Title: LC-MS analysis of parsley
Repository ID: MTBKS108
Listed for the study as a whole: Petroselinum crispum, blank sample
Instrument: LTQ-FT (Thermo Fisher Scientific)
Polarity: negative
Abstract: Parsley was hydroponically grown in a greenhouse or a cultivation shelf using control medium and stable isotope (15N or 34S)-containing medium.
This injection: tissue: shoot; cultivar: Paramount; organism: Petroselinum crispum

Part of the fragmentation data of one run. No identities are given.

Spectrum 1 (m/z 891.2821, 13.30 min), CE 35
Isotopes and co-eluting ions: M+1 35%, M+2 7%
666.1422[25] | 760.2746[70] | 829.3036[100] | 872.3290[17]

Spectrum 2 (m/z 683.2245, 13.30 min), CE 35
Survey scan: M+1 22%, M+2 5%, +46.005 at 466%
341.1118[100] | 342.1920[66] | 343.1306[85]

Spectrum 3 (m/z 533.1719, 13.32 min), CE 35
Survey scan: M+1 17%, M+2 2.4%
190.9929[100]

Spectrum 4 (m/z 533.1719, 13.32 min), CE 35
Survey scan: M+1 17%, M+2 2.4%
191.0626[100] | 192.0652[65]

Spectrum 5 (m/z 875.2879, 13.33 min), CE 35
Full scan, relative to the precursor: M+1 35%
371.2454[100] | 666.8940[34]

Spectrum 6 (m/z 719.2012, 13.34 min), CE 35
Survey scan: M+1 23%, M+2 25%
527.2731[11] | 539.2485[100] | 540.1100[8]

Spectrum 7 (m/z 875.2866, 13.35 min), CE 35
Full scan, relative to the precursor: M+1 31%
667.2875[100]

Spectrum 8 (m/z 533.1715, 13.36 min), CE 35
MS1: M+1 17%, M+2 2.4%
191.0602[100] | 192.1192[40]

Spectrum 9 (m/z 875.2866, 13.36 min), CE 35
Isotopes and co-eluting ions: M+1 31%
591.1971[25] | 668.3058[49] | 771.2352[100] | 832.8022[18] | 846.5341[21]

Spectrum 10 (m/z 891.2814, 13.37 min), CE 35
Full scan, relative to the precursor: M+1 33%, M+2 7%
591.2513[85] | 829.0671[100]

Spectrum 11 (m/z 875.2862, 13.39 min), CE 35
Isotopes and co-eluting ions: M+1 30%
369.9670[87] | 536.0410[100]

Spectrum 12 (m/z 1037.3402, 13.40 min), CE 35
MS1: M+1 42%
860.0082[100]
